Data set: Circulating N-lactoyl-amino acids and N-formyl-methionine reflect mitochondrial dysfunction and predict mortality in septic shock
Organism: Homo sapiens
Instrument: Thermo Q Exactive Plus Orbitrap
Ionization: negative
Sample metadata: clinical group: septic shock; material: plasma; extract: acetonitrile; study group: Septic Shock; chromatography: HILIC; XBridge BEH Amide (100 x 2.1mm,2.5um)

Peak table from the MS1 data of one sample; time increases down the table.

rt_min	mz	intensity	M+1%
4.09	360.077	3.8e5	-
4.09	257.035	3.5e5	-
4.09	235.045	3.4e5	-
4.09	146.966	2.1e5	-
4.09	269.979	1.9e5	-
4.09	289.986	1.7e5	-
4.09	165.069	1.7e5	-
4.09	370.999	1.5e5	-
4.09	238.055	1.4e5	-
4.09	196.008	1.3e5	-
4.09	84.009	1.2e5	-
4.09	330.037	1.1e5	-
4.09	192.002	1.1e5	-
4.11	147.045	7.1e5	-
4.11	264.089	6.7e5	-
4.11	207.058	5.7e5	-
4.11	87.045	5.4e5	-
4.11	93.039	5.0e5	-
4.11	74.024	4.9e5	-
4.11	253.093	3.9e5	-
4.11	88.568	3.0e5	-
4.11	328.140	3.0e5	-
4.11	89.484	2.9e5	-
4.11	356.070	2.9e5	-
4.11	227.032	2.7e5	-
4.11	114.024	2.7e5	-
4.11	331.033	2.6e5	-
4.11	260.082	2.2e5	-
4.11	246.075	2.2e5	-
4.11	291.000	2.1e5	-
4.11	224.028	1.7e5	-
4.11	206.067	1.6e5	-
4.11	195.066	1.6e5	-
4.11	250.073	9.5e4	-
4.11	390.144	9.5e4	-
4.11	133.031	9.3e4	-
4.11	132.027	9.2e4	-
4.13	118.031	5.4e5	-
4.13	163.061	5.3e5	-
4.13	222.030	4.8e5	-
4.13	207.077	4.5e5	-
4.13	131.035	4.3e5	-
4.13	296.043	3.1e5	-
4.13	196.048	2.7e5	-
4.13	72.993	2.2e5	-
4.13	217.012	1.7e5	-
4.13	334.043	1.7e5	-
4.13	314.099	1.6e5	-
4.13	117.034	1.4e5	-
4.13	371.104	1.3e5	-
4.13	276.085	1.3e5	-
4.13	367.089	8.4e4	-
4.15	202.068	5.9e5	-
4.15	215.033	2.7e5	-
4.15	146.983	2.4e5	-
4.15	627.375	2.1e5	-
4.15	220.022	1.8e5	-
4.15	211.009	1.0e5	-
4.17	75.009	6.7e5	-
4.17	203.071	5.0e5	-
4.17	174.037	4.8e5	-
4.17	149.993	1.5e5	-
4.17	324.097	9.7e4	-
4.19	143.071	1.7e5	-
4.19	221.006	1.3e5	-
4.19	98.967	1.2e5	-
4.19	194.906	1.1e5	-
4.19	118.969	1.1e5	-
4.21	181.009	1.9e5	-
4.21	99.007	1.5e5	-
4.21	114.024	1.1e5	-
4.21	185.022	9.2e4	-
4.21	135.027	8.5e4	-
4.23	116.072	1.1e5	-
4.23	288.120	7.1e4	-
4.23	134.865	3.7e4	-
4.25	797.829	6.4e5	22
4.25	833.806	3.6e5	21
4.25	212.090	2.9e5	-
4.25	965.894	2.9e5	-
4.25	269.055	2.6e5	-
4.25	158.082	2.1e5	-
4.25	859.832	2.1e5	-
4.25	940.926	1.5e5	-
4.25	215.073	1.3e5	-
4.25	185.043	1.3e5	-
4.25	271.052	7.1e4	-
4.25	145.051	6.3e4	-
4.25	114.936	6.0e4	-
4.25	137.024	4.1e4	-
4.25	122.036	3.6e4	-
4.27	865.879	5.2e5	24
4.27	906.942	3.5e5	30
4.27	186.052	3.0e5	-
4.27	868.888	2.6e5	20
4.27	233.078	1.3e5	-
4.27	143.046	9.8e4	-
4.27	132.868	8.7e4	-
4.27	103.044	8.0e4	-
4.27	962.906	6.3e4	-
